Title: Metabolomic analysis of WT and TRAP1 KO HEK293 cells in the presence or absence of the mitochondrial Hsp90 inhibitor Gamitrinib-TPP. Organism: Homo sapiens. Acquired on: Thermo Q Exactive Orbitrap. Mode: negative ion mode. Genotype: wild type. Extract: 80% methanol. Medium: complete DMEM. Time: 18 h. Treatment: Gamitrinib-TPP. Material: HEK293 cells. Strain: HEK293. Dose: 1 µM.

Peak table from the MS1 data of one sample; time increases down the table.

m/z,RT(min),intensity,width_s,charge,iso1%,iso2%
359.015,9.05,2.9e4,37,-,-,-
180.034,9.07,1.2e5,19,-,-,-
153.017,9.07,1.2e5,21,-,-,-
239.077,9.07,1.0e5,23,-,-,-
95.014,9.07,2.8e4,19,-,-,-
321.080,9.07,2.7e4,18,-,-,-
261.059,9.09,1.1e5,21,-,-,-
310.052,9.09,8.2e4,16,-,-,-
343.062,9.09,4.3e4,14,-,-,-
250.031,9.09,4.0e4,19,-,-,-
321.068,9.09,3.7e4,16,-,-,-
220.996,9.09,3.3e4,117,-,-,-
392.055,9.09,2.8e4,18,-,-,-
143.035,9.12,3.1e5,25,-,-,-
161.046,9.12,3.1e5,23,1,7,-
146.039,9.12,1.2e5,16,-,-,-
204.005,9.12,6.1e4,18,-,-,-
203.030,9.12,4.1e4,66,-,-,-
304.035,9.12,3.3e4,10,-,-,-
119.039,9.12,2.9e4,9,-,-,-
206.002,9.12,2.6e4,13,-,-,-
315.081,9.14,1.4e5,10,-,-,-
367.105,9.14,1.3e5,15,-,-,-
141.023,9.14,7.3e4,25,-,-,-
89.027,9.14,5.1e4,35,-,-,-
341.172,9.14,3.4e4,10,-,-,-
508.065,9.14,3.4e4,18,-,-,-
324.094,9.14,2.7e4,13,-,-,-
486.085,9.14,2.6e4,18,-,-,-
278.125,9.16,2.8e5,14,1,13,-
220.119,9.16,2.2e5,15,1,13,-
144.030,9.16,2.0e5,29,-,-,-
231.024,9.16,1.7e5,15,-,-,-
236.992,9.16,1.3e5,53,1,21,-
147.043,9.16,9.1e4,13,-,-,-
104.035,9.16,8.7e4,15,-,-,-
149.045,9.16,8.1e4,24,-,-,-
180.075,9.16,7.8e4,14,-,-,-
180.074,9.16,6.1e4,16,-,-,-
201.113,9.16,4.4e4,62,-,-,-
225.062,9.16,4.1e4,28,-,-,-
248.973,9.16,3.7e4,58,-,-,-
70.030,9.16,3.4e4,12,-,-,-
114.028,9.16,3.2e4,27,-,-,-
288.058,9.16,2.6e4,10,-,-,-
293.099,9.16,2.6e4,7,-,-,-
71.014,9.18,1.8e5,25,-,-,-
349.102,9.18,1.3e5,11,-,-,-
135.045,9.18,1.3e5,36,-,-,-
203.067,9.18,1.2e5,12,-,-,-
168.028,9.18,6.4e4,22,-,-,-
361.007,9.18,4.6e4,14,-,-,-
232.083,9.18,4.5e4,12,-,-,-
487.108,9.18,4.3e4,11,-,-,-
84.045,9.18,4.0e4,15,-,-,-
366.109,9.18,3.6e4,11,-,-,-
137.991,9.18,3.4e4,45,-,-,-
370.061,9.18,3.1e4,14,-,-,-
320.011,9.20,1.8e5,16,-,-,-
405.105,9.20,1.3e5,14,1,22,-
163.040,9.20,8.4e4,21,-,-,-
176.002,9.20,8.4e4,20,-,-,-
448.058,9.20,5.3e4,23,-,-,-
282.034,9.20,5.2e4,20,-,-,-
431.105,9.20,4.8e4,10,-,-,-
304.090,9.20,4.6e4,8,-,-,-
146.094,9.20,3.3e4,5,-,-,-
320.028,9.20,3.0e4,19,-,-,-
344.061,9.20,2.8e4,15,-,-,-
155.010,9.20,2.7e4,26,-,-,-
383.123,9.22,2.9e5,13,1,18,-
284.052,9.22,1.4e5,19,-,-,-
366.055,9.22,1.1e5,20,-,-,-
202.988,9.22,9.0e4,103,-,-,-
322.078,9.22,9.0e4,19,-,-,-
202.049,9.22,8.5e4,19,-,-,-
256.094,9.22,7.9e4,11,-,-,-
404.082,9.22,5.9e4,19,-,-,-
365.136,9.22,4.0e4,13,-,-,-
115.023,9.22,3.4e4,35,-,-,-
426.063,9.22,3.1e4,20,-,-,-
547.130,9.22,2.6e4,9,-,-,-
119.050,9.22,2.6e4,8,-,-,-
91.004,9.22,2.5e4,31,-,-,-
344.073,9.24,3.3e5,19,1,15,-
124.991,9.24,1.8e5,18,-,-,-
278.044,9.24,1.1e5,18,-,-,-
276.055,9.24,9.0e4,16,-,-,-
265.044,9.24,6.2e4,14,-,-,-
338.056,9.24,6.0e4,14,-,-,-
182.070,9.24,5.8e4,13,-,-,-
420.059,9.24,5.6e4,18,-,-,-
399.096,9.24,5.2e4,11,-,-,-
421.079,9.24,3.8e4,11,-,-,-
300.026,9.24,3.4e4,19,-,-,-
502.062,9.24,3.2e4,19,-,-,-
148.041,9.24,2.9e4,30,-,-,-
180.077,9.24,2.7e4,13,-,-,-
137.036,9.26,2.8e5,19,-,-,-
238.025,9.26,1.1e5,16,-,-,-
